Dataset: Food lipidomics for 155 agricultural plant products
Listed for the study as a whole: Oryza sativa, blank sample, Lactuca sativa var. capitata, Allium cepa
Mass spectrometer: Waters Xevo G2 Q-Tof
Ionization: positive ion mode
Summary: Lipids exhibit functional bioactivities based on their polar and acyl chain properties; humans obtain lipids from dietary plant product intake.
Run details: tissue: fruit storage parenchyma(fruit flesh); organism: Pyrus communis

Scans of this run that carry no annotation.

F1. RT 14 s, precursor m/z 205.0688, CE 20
[116.0670] 100

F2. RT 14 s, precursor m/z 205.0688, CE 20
[120.0815] 100, [115.0358] 52, [106.9056] 48

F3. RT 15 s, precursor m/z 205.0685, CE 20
[192.1621] 100, [127.0465] 88, [117.6625] 75

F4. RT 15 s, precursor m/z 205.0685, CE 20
[127.0361] 100, [121.0401] 89, [127.0426] 65, [121.0261] 55, [104.9215] 46, [187.1281] 37, [111.0402] 33, [124.0555] 33

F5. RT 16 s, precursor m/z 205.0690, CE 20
[205.0651] 100, [146.0934] 56, [137.1333] 51, [150.0918] 47, [119.0870] 44

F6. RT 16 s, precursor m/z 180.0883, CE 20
[101.0602] 100, [103.0367] 51, [100.0442] 49, [127.0442] 49, [147.0406] 44

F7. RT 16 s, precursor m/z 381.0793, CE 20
[234.0425] 100, [203.0479] 59, [325.0970] 44, [337.1411] 36, [203.0365] 32, [234.0978] 29

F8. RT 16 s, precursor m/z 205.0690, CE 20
[205.0678] 100, [107.0844] 26, [126.9935] 15, [129.0499] 13, [109.0680] 12, [111.0488] 12, [149.0266] 12

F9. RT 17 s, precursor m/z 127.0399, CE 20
[113.0737] 100

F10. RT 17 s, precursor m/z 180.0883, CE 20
[106.9065] 100, [111.0424] 58, [103.0429] 56

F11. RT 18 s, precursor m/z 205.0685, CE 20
[118.0684] 100, [101.0171] 77, [107.0538] 67, [106.0707] 60

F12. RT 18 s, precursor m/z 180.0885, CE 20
[165.1456] 100, [127.0188] 80

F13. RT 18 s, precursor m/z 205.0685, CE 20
[205.0698] 100, [150.1068] 84, [105.0752] 57, [131.0876] 57, [120.0541] 55, [127.0399] 55, [135.1060] 55, [149.0573] 48, [121.0630] 45

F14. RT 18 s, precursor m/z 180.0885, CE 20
[139.0350] 100, [165.1525] 65, [128.0447] 61, [121.0433] 27

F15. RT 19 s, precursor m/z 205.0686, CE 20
[105.0745] 100

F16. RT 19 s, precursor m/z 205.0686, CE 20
[117.0632] 100, [119.0142] 37, [127.0421] 32, [205.0665] 27

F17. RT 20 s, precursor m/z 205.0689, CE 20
[113.4721] 100

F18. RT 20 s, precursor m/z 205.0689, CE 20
[133.1021] 100, [131.0870] 66, [200.2857] 62

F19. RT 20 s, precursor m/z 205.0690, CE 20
[199.0573] 100

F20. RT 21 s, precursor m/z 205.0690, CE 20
[121.0266] 100, [164.0778] 93, [106.0665] 67

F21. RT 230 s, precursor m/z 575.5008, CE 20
[123.1181] 100, [130.1255] 31, [177.1297] 30, [121.1007] 29, [175.1413] 29, [119.1622] 27, [239.2377] 27, [100.0534] 25, [240.2457] 25, [263.2384] 25

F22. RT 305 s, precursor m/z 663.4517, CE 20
[495.2665] 100, [439.2039] 75, [551.3182] 41, [383.1392] 28, [551.3415] 27, [607.4056] 25, [607.3763] 25, [663.4504] 23, [440.2072] 20, [496.2786] 19, [608.3943] 18, [552.3312] 17, [384.1416] 13, [496.2575] 11, [551.2883] 8, [327.0823] 7, [441.2186] 5, [440.1840] 4, [495.3071] 4, [497.2775] 3, [609.3973] 3, [401.7188] 3

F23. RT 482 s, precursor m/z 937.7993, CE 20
[937.7941] 100, [605.5352] 79

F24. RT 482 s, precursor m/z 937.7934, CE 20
[317.2509] 100, [303.1641] 69, [798.3810] 62, [937.8047] 62, [899.5743] 54, [599.5247] 46

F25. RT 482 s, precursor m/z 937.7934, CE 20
[350.1789] 100, [127.1531] 75, [696.4808] 64

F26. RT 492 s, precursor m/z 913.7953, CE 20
[149.0912] 100, [425.3554] 36, [137.1345] 35, [263.2412] 35, [375.2898] 32, [145.1010] 30, [206.2041] 30, [135.0025] 28, [575.4856] 26

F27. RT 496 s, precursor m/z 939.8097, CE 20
[601.5389] 100, [604.5220] 90, [667.4642] 70, [283.2770] 67, [599.4761] 63, [881.7463] 63

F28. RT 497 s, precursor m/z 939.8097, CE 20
[600.4936] 100, [787.7944] 92, [691.6182] 77, [113.0717] 69

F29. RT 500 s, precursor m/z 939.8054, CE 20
[601.5322] 100

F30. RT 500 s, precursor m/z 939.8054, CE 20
[824.3275] 100, [842.7038] 52, [939.7968] 50
